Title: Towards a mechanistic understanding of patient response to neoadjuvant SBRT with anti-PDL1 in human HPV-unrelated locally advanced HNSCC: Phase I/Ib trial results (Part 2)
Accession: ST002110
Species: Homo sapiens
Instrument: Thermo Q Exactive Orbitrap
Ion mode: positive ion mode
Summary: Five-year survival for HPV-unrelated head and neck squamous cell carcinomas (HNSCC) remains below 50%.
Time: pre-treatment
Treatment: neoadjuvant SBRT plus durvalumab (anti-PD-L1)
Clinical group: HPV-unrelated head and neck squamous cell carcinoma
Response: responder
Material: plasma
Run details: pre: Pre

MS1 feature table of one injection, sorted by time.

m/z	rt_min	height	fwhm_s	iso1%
782.061	3.22	2.5e3	5	-
155.154	3.22	2.3e3	12	-
763.595	3.22	2.2e3	3	-
112.896	3.22	2.2e3	7	-
145.031	3.22	1.8e3	6	-
636.758	3.22	1.7e3	4	-
443.334	3.22	1.5e3	11	-
431.351	3.23	2.5e3	3	-
783.515	3.23	2.4e3	12	-
89.507	3.23	1.7e3	2	-
139.050	3.23	1.5e3	8	-
195.157	3.23	1.3e3	4	-
133.063	3.24	2.2e3	5	-
93.057	3.25	2.0e3	30	-
110.522	3.25	1.9e3	10	-
179.093	3.25	2.5e4	2	-
122.071	3.25	1.5e4	3	-
149.082	3.25	6.0e3	3	-
200.093	3.25	4.6e3	2	-
121.063	3.25	4.4e3	2	-
197.103	3.25	2.5e3	5	-
174.090	3.25	2.5e3	9	-
185.007	3.25	1.4e3	4	-
81.045	3.26	1.5e5	2	3
140.082	3.26	9.9e4	2	6
113.071	3.26	9.2e4	2	5
99.055	3.26	5.1e4	2	-
100.063	3.26	3.7e4	2	-
95.060	3.26	3.4e4	2	-
71.060	3.26	2.3e4	2	-
98.071	3.26	2.3e4	2	-
138.066	3.26	1.6e4	6	-
72.044	3.26	1.1e4	3	-
84.057	3.26	1.0e4	4	-
152.082	3.26	9.0e3	2	-
110.071	3.26	8.6e3	3	-
100.039	3.26	7.5e3	3	-
82.065	3.26	6.6e3	2	-
154.097	3.26	5.3e3	5	-
76.039	3.26	5.0e3	3	-
159.077	3.26	5.0e3	4	-
127.086	3.26	4.7e3	2	-
783.068	3.26	2.4e3	9	-
864.522	3.26	2.1e3	6	-
213.983	3.27	5.1e3	11	-
793.557	3.27	3.0e3	8	-
333.334	3.27	2.5e3	16	-
183.020	3.27	2.2e3	8	-
101.071	3.28	4.4e5	42	-
124.087	3.28	3.1e5	52	7
103.955	3.28	2.0e5	20	-
80.948	3.28	1.4e5	11	-
82.945	3.28	4.6e4	12	-
121.974	3.28	4.3e4	15	-
239.118	3.28	3.6e4	54	16
90.977	3.28	3.5e4	17	-
100.076	3.28	2.2e4	50	-
132.003	3.28	1.5e4	17	-
215.983	3.28	1.5e4	16	-
281.164	3.28	1.4e4	4	-
236.998	3.28	1.3e4	14	-
726.559	3.28	1.1e4	8	-
729.590	3.28	1.1e4	16	-
217.979	3.28	9.2e3	12	-
96.922	3.28	9.1e3	8	-
138.906	3.28	8.4e3	3	-
107.967	3.28	8.3e3	7	-
731.605	3.28	8.3e3	6	-
795.067	3.28	8.1e3	2	-
174.957	3.28	7.7e3	18	-
838.509	3.28	7.2e3	4	-
689.559	3.28	6.4e3	10	-
226.180	3.28	6.3e3	3	-
158.964	3.28	6.3e3	15	-
203.933	3.28	6.2e3	15	-
368.425	3.28	6.1e3	2	-
158.154	3.28	5.8e3	3	-
784.076	3.28	5.4e3	5	-
163.001	3.28	5.3e3	3	-
116.107	3.28	4.6e3	8	-
179.933	3.28	4.5e3	3	-
162.907	3.28	4.3e3	7	-
181.930	3.28	4.2e3	3	-
90.507	3.28	3.8e3	6	-
231.928	3.28	3.7e3	6	-
148.935	3.28	3.4e3	12	-
835.664	3.28	3.4e3	13	-
754.534	3.28	3.2e3	2	-
753.054	3.28	3.2e3	7	-
218.978	3.28	3.0e3	16	-
867.543	3.28	2.9e3	10	-
192.138	3.28	2.8e3	19	-
261.131	3.28	2.8e3	3	-
120.102	3.28	2.7e3	14	-
198.862	3.28	2.6e3	12	-
793.592	3.28	2.6e3	8	-
226.951	3.28	2.5e3	8	-
148.987	3.28	2.5e3	23	-
774.599	3.28	2.5e3	7	-
138.995	3.28	2.4e3	32	-
106.001	3.28	2.4e3	14	-
90.091	3.28	2.3e3	4	-
770.061	3.28	2.2e3	6	-
214.253	3.28	2.2e3	4	-
631.803	3.28	2.2e3	15	-
125.084	3.28	2.2e3	6	-
767.068	3.28	2.1e3	4	-
838.628	3.28	2.0e3	8	-
468.419	3.28	1.9e3	3	-
184.069	3.28	1.6e3	6	-
114.017	3.28	1.6e3	4	-
73.076	3.28	1.5e3	10	-
78.031	3.28	1.5e3	4	-
274.274	3.28	1.5e3	7	-
400.764	3.28	1.5e3	9	-
133.530	3.29	3.0e3	14	-
798.539	3.29	2.6e3	5	-
172.956	3.30	4.5e3	16	-
184.133	3.30	1.9e3	8	-
754.565	3.30	1.7e3	4	-
140.904	3.31	4.8e3	7	-
231.251	3.31	2.2e3	24	-
781.618	3.31	1.4e3	3	-
110.020	3.32	2.1e4	30	-
104.107	3.32	1.4e4	7	-
182.985	3.32	8.4e3	21	-
148.993	3.32	4.7e3	15	-
216.923	3.32	3.5e3	9	-
196.865	3.32	3.0e3	8	-
174.953	3.32	1.5e3	8	-
796.525	3.33	7.3e3	3	-
154.990	3.33	6.4e3	21	-
429.372	3.33	6.3e3	2	-
732.554	3.33	6.2e3	3	-
866.538	3.33	4.2e3	8	-
839.512	3.33	3.4e3	8	-
152.047	3.33	2.8e3	11	-
740.521	3.33	2.8e3	11	-
224.011	3.33	2.7e3	13	-
865.529	3.33	2.4e3	3	-
195.993	3.33	2.3e3	13	-
137.107	3.33	1.9e3	5	-
140.082	3.35	1.3e5	3	8
99.055	3.35	4.4e4	5	-
179.093	3.35	4.0e4	4	8
163.098	3.35	3.7e4	3	-
122.071	3.35	2.4e4	3	-
71.060	3.35	2.1e4	5	-
138.066	3.35	1.7e4	4	-
166.097	3.35	1.6e4	24	-
124.051	3.35	1.2e4	6	-
160.074	3.35	6.3e3	3	-
114.074	3.35	6.2e3	5	-
148.087	3.35	5.6e3	4	-
123.055	3.35	4.5e3	3	-
206.103	3.35	2.6e3	3	-
193.108	3.35	2.4e3	3	-
106.951	3.35	2.4e3	11	-
89.506	3.35	2.3e3	4	-
161.082	3.36	9.7e3	4	-
152.082	3.36	8.0e3	5	-
137.082	3.36	8.0e3	4	-
149.082	3.36	7.5e3	4	-
135.079	3.36	6.1e3	4	-
175.098	3.36	5.2e3	4	-
134.071	3.36	5.1e3	3	-
154.097	3.36	4.3e3	6	-
135.067	3.36	4.2e3	4	-
197.103	3.36	3.8e3	3	-
174.090	3.36	3.2e3	3	-
177.077	3.36	3.1e3	3	-
177.113	3.36	3.1e3	4	-
202.109	3.36	3.0e3	3	-
139.087	3.36	2.4e3	32	-
191.093	3.36	2.2e3	2	-
147.066	3.36	2.1e3	3	-
102.055	3.36	2.0e3	11	-
366.373	3.37	1.1e4	5	-
218.103	3.37	3.6e3	3	-
133.063	3.37	1.8e3	9	-
98.071	3.37	1.9e4	6	-
97.040	3.37	1.6e3	2	-
284.294	3.38	5.1e3	3	-
167.093	3.38	4.7e3	15	-
782.060	3.38	3.1e3	9	67
219.976	3.38	2.8e3	16	-
224.988	3.39	2.2e3	4	-
145.030	3.39	2.0e3	20	-
185.989	3.39	1.7e3	9	-
184.069	3.39	1.2e3	5	-
80.948	3.40	1.2e5	4	-
158.998	3.40	1.4e4	33	-
128.107	3.40	4.4e3	7	-
112.519	3.40	2.5e3	5	-
862.509	3.40	2.5e3	4	-
116.082	3.40	2.0e3	16	-
711.540	3.40	1.6e3	7	-
98.096	3.40	1.2e3	4	-
140.068	3.41	3.3e3	12	-
171.943	3.41	2.5e3	22	-
240.232	3.41	2.3e3	18	-
214.253	3.41	1.7e3	3	-
723.540	3.41	1.5e3	3	-
544.339	3.41	1.4e3	3	-
310.310	3.42	3.0e4	3	23
814.626	3.42	2.3e3	8	-
184.112	3.42	1.8e3	5	-
746.568	3.42	1.7e3	6	-
90.091	3.42	1.5e3	4	-
103.955	3.42	2.2e5	12	-
147.984	3.42	1.3e5	26	-
105.953	3.42	9.3e4	22	-
147.977	3.42	2.3e4	26	-
121.966	3.42	1.8e4	21	-
125.071	3.42	1.3e4	11	-
160.996	3.42	5.9e3	12	-
225.196	3.42	3.8e3	4	-
136.062	3.42	3.5e3	9	-
690.562	3.42	3.0e3	15	-
130.086	3.42	2.4e3	21	-
784.076	3.42	2.3e3	4	-
468.420	3.42	2.2e3	9	-
145.033	3.42	2.0e3	6	-
99.092	3.42	2.0e3	7	-
797.623	3.42	2.0e3	8	-
438.378	3.42	1.9e3	3	-
121.039	3.42	1.5e3	3	-
184.133	3.42	1.4e3	4	-
408.248	3.42	1.4e3	5	-
112.019	3.43	1.8e4	2	-
214.180	3.43	2.4e3	5	-
70.048	3.43	2.1e3	12	-
132.102	3.43	1.8e3	8	-
188.978	3.43	1.7e3	6	-
195.157	3.43	1.6e3	7	-
205.017	3.44	2.7e3	11	-
227.154	3.44	2.4e3	9	-
81.045	3.45	1.7e5	4	4
113.071	3.45	1.2e5	4	-
140.082	3.45	1.1e5	3	-
84.064	3.45	7.3e4	11	-
99.055	3.45	5.6e4	3	-
100.063	3.45	4.1e4	7	-
85.040	3.45	3.3e4	5	-
163.098	3.45	2.9e4	4	-
98.071	3.45	2.7e4	5	-
71.060	3.45	2.2e4	4	-
138.066	3.45	2.1e4	5	-
124.050	3.45	1.3e4	5	-
72.044	3.45	1.1e4	5	-
117.066	3.45	8.9e3	4	-
100.039	3.45	8.3e3	9	-
68.050	3.45	7.1e3	9	-
108.056	3.45	6.9e3	3	-
96.068	3.45	6.7e3	4	-
121.063	3.45	6.2e3	5	-
85.076	3.45	5.6e3	3	-
107.060	3.45	5.3e3	8	-
148.087	3.45	4.9e3	6	-
87.055	3.45	4.8e3	4	-
94.053	3.45	4.8e3	4	-
159.077	3.45	4.5e3	11	-
76.039	3.45	4.5e3	9	-
75.055	3.45	4.3e3	8	-
180.096	3.45	4.0e3	5	-
98.047	3.45	4.0e3	8	-
139.074	3.45	4.0e3	5	-
115.087	3.45	4.0e3	7	-
153.090	3.45	3.7e3	9	-
155.118	3.45	3.5e3	14	-
131.962	3.45	2.9e3	12	-
202.109	3.45	2.8e3	5	-
131.082	3.45	2.8e3	4	-
118.050	3.45	2.8e3	8	-
97.063	3.45	2.5e3	3	-
82.052	3.45	2.4e3	10	-
206.103	3.45	2.2e3	4	-
145.127	3.45	2.0e3	8	-
254.190	3.45	2.0e3	5	-
86.060	3.45	1.9e3	6	-
167.101	3.45	1.8e3	4	-
129.102	3.45	1.7e3	6	-
643.292	3.47	1.2e4	3	-
218.103	3.47	3.2e3	4	-
130.533	3.47	3.0e3	6	-
150.066	3.47	3.0e3	10	-
103.075	3.47	1.3e3	6	-
95.060	3.48	3.1e4	4	-
638.336	3.48	2.9e4	3	43
621.310	3.48	1.8e4	3	36
724.258	3.48	1.5e4	3	45
84.057	3.48	1.2e4	11	-
666.368	3.48	1.2e4	3	50
110.071	3.48	1.2e4	4	-
120.056	3.48	8.4e3	4	-
109.076	3.48	5.6e3	4	-
193.108	3.48	3.1e3	4	-
177.077	3.48	2.9e3	5	-
164.101	3.48	2.6e3	4	-
150.103	3.48	2.5e3	5	-
268.263	3.48	2.3e3	5	-
112.112	3.48	1.5e3	4	-
91.504	3.48	1.5e3	7	-
296.295	3.49	1.6e5	2	20
136.087	3.49	1.7e4	5	-
165.077	3.49	4.8e3	5	-
659.265	3.49	4.5e3	2	-
213.142	3.49	1.7e3	3	-
195.994	3.49	1.7e3	3	-
794.061	3.49	1.9e3	6	-
369.351	3.50	2.5e4	8	37
336.326	3.50	1.5e4	3	-
180.138	3.50	2.2e3	3	-
125.107	3.50	1.9e3	11	-
112.519	3.51	1.9e3	5	-
326.378	3.54	3.7e3	6	-
226.035	3.54	2.7e3	7	-
285.334	3.54	2.3e3	12	-
110.522	3.54	1.8e3	9	-
214.253	3.54	1.1e3	4	-
133.033	3.55	2.2e3	11	-
172.103	3.55	1.6e3	5	-
179.093	3.55	3.0e4	5	-
136.022	3.55	1.9e4	38	-
611.185	3.55	6.9e3	9	-
612.182	3.55	5.2e3	9	38
226.180	3.55	4.2e3	12	-
795.608	3.55	3.6e3	15	-
822.538	3.55	2.8e3	3	-
202.109	3.55	2.8e3	4	-
798.539	3.55	2.7e3	2	-
137.107	3.55	2.6e3	2	-
282.168	3.55	2.5e3	15	-
550.628	3.55	2.5e3	11	-
748.527	3.55	2.4e3	13	-
225.139	3.55	2.3e3	9	-
837.617	3.55	1.9e3	10	-
198.017	3.55	1.6e3	5	-
163.098	3.56	1.5e4	5	-
161.082	3.56	1.1e4	2	-
138.066	3.56	8.2e3	2	-
137.082	3.56	7.4e3	2	-
152.082	3.56	7.3e3	5	-
134.071	3.56	7.0e3	3	-
135.079	3.56	5.0e3	3	-
147.066	3.56	4.7e3	4	-
200.093	3.56	4.6e3	8	-
200.071	3.56	4.5e3	8	-
218.104	3.56	4.4e3	4	-
160.074	3.56	4.1e3	2	-
188.093	3.56	3.0e3	3	-
197.103	3.56	2.7e3	10	-
206.104	3.56	2.2e3	4	-
252.196	3.56	1.7e3	7	-
483.328	3.56	1.7e3	6	-
213.142	3.56	1.7e3	4	-
279.159	3.56	1.6e3	4	-
133.063	3.57	1.8e3	7	-
98.984	3.57	1.3e3	6	-
139.988	3.58	4.8e4	10	-
610.184	3.58	1.3e4	9	-
744.552	3.58	5.2e3	3	31
133.530	3.58	2.8e3	13	-
195.993	3.58	2.6e3	8	-
151.123	3.58	2.5e3	14	-
167.999	3.58	2.5e3	7	-
494.324	3.58	2.2e3	6	-
184.112	3.58	2.2e3	9	-
212.164	3.58	2.0e3	11	-
735.572	3.58	2.0e3	10	-
135.117	3.58	1.8e3	9	-
139.050	3.58	1.8e3	7	-
504.305	3.58	1.6e3	4	-
80.948	3.59	8.8e4	3	-
70.048	3.59	2.5e3	8	-
112.519	3.59	2.3e3	5	-
790.572	3.59	1.9e3	4	-
109.022	3.59	1.8e3	10	-
690.563	3.59	1.7e3	5	-
109.522	3.59	1.1e3	4	-
84.064	3.60	7.7e4	5	2
113.071	3.60	7.6e4	4	6
140.082	3.60	5.2e4	5	-
100.063	3.60	3.5e4	3	-
84.044	3.60	1.4e4	9	-
104.107	3.60	1.3e4	4	-
139.915	3.60	1.1e4	4	-
122.924	3.60	9.5e3	2	-
217.979	3.60	6.4e3	9	-
82.065	3.60	5.8e3	6	-
123.941	3.60	5.8e3	4	-
109.076	3.60	5.2e3	2	-
85.076	3.60	4.7e3	2	-
103.050	3.60	3.5e3	4	-
121.063	3.60	3.4e3	4	-
150.066	3.60	2.8e3	4	-
94.053	3.60	2.5e3	5	-
137.025	3.60	2.4e3	12	-
224.012	3.60	2.3e3	9	-
231.251	3.60	2.1e3	4	-
